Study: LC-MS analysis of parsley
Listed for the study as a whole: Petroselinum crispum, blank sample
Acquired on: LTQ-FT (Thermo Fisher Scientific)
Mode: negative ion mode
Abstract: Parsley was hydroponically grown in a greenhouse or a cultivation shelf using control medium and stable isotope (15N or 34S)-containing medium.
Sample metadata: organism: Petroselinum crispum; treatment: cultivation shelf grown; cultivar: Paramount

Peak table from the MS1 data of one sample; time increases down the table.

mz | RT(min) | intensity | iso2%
947.4286 | 38.35 | 4.6e4 | -
469.1338 | 38.35 | 3.4e4 | -
489.1636 | 38.35 | 3.1e4 | -
565.2505 | 38.41 | 9.5e4 | -
527.1628 | 38.41 | 8.0e4 | -
477.1638 | 38.41 | 7.4e4 | -
685.2766 | 38.41 | 7.0e4 | -
493.1561 | 38.41 | 4.2e4 | -
791.3322 | 38.41 | 4.1e4 | -
519.2153 | 38.41 | 4.0e4 | -
379.1230 | 38.41 | 3.3e4 | -
321.1554 | 38.41 | 2.6e4 | -
483.0728 | 38.41 | 1.7e4 | -
525.2170 | 38.41 | 1.7e4 | -
715.3173 | 38.46 | 8.9e4 | -
549.1609 | 38.46 | 8.6e4 | -
655.2246 | 38.46 | 7.5e4 | -
719.2776 | 38.46 | 6.7e4 | -
713.3001 | 38.46 | 5.9e4 | -
609.2572 | 38.46 | 5.7e4 | -
543.1366 | 38.46 | 4.0e4 | -
495.1132 | 38.46 | 3.9e4 | -
443.1045 | 38.46 | 3.2e4 | -
449.1075 | 38.46 | 2.5e4 | -
639.1546 | 38.46 | 2.2e4 | -
489.0150 | 38.52 | 5.9e4 | -
487.0180 | 38.52 | 5.9e4 | -
379.1617 | 38.52 | 5.5e4 | -
501.1609 | 38.52 | 4.2e4 | -
459.1506 | 38.52 | 3.9e4 | -
551.1737 | 38.52 | 2.9e4 | -
789.3184 | 38.52 | 2.7e4 | -
341.1240 | 38.52 | 2.1e4 | -
353.0881 | 38.52 | 1.5e4 | -
223.0451 | 38.52 | 1.3e4 | -
659.2932 | 38.59 | 1.2e5 | -
563.1608 | 38.59 | 5.2e4 | -
563.2357 | 38.59 | 3.3e4 | -
387.1295 | 38.59 | 2.6e4 | -
683.2645 | 38.59 | 2.6e4 | -
559.2029 | 38.59 | 2.5e4 | -
321.1200 | 38.59 | 1.0e4 | -
729.2636 | 38.66 | 3.7e4 | -
371.1338 | 38.66 | 3.2e4 | -
591.1937 | 38.66 | 3.0e4 | -
529.2485 | 38.66 | 2.8e4 | -
392.1648 | 38.66 | 1.4e4 | -
355.1031 | 38.73 | 9.0e4 | -
909.4222 | 38.73 | 9.0e4 | -
401.1088 | 38.73 | 3.7e4 | -
389.1443 | 38.73 | 2.1e4 | -
471.2063 | 38.73 | 1.8e4 | -
461.1323 | 38.73 | 1.5e4 | -
1005.4455 | 38.79 | 3.6e4 | -
269.0876 | 38.79 | 1.1e4 | -
889.3905 | 38.85 | 1.1e5 | 61
437.1668 | 38.85 | 4.4e4 | -
843.1040 | 38.85 | 4.2e4 | -
612.6495 | 38.85 | 3.7e4 | -
964.8379 | 38.85 | 3.6e4 | -
555.2314 | 38.85 | 3.6e4 | -
821.3728 | 38.85 | 3.5e4 | -
431.1193 | 38.85 | 3.5e4 | -
887.3689 | 38.85 | 3.0e4 | -
417.1532 | 38.85 | 2.8e4 | -
489.1932 | 38.85 | 1.5e4 | -
497.1559 | 38.85 | 1.0e4 | -
917.3248 | 38.90 | 1.3e5 | -
959.4372 | 38.90 | 1.1e5 | 25
385.1868 | 38.90 | 1.1e5 | -
421.1629 | 38.90 | 8.6e4 | -
813.3806 | 38.90 | 6.7e4 | -
817.3930 | 38.90 | 6.5e4 | -
913.3128 | 38.90 | 6.5e4 | -
969.4203 | 38.90 | 5.1e4 | -
823.3608 | 38.90 | 4.3e4 | -
687.2870 | 38.90 | 3.8e4 | -
967.4233 | 38.90 | 3.7e4 | -
825.3773 | 38.90 | 3.7e4 | -
833.3461 | 38.90 | 3.6e4 | -
517.2284 | 38.90 | 1.5e4 | -
518.8389 | 38.90 | 1.4e4 | -
461.2022 | 38.94 | 1.2e5 | -
1157.3518 | 38.94 | 1.1e5 | 33
519.2083 | 38.94 | 9.0e4 | -
487.1473 | 38.94 | 6.7e4 | -
444.1727 | 38.94 | 4.5e4 | -
993.3458 | 38.94 | 3.1e4 | -
560.3252 | 38.94 | 2.4e4 | -
511.2039 | 38.94 | 2.3e4 | -
447.0929 | 38.94 | 2.0e4 | -
479.8540 | 38.94 | 1.8e4 | -
703.3009 | 38.99 | 1.1e5 | -
649.2323 | 38.99 | 6.6e4 | -
1194.3765 | 38.99 | 3.3e4 | -
815.2228 | 38.99 | 2.8e4 | -
829.3271 | 38.99 | 2.2e4 | -
321.1189 | 38.99 | 2.1e4 | -
610.5732 | 38.99 | 2.0e4 | -
353.1816 | 39.04 | 1.3e5 | -
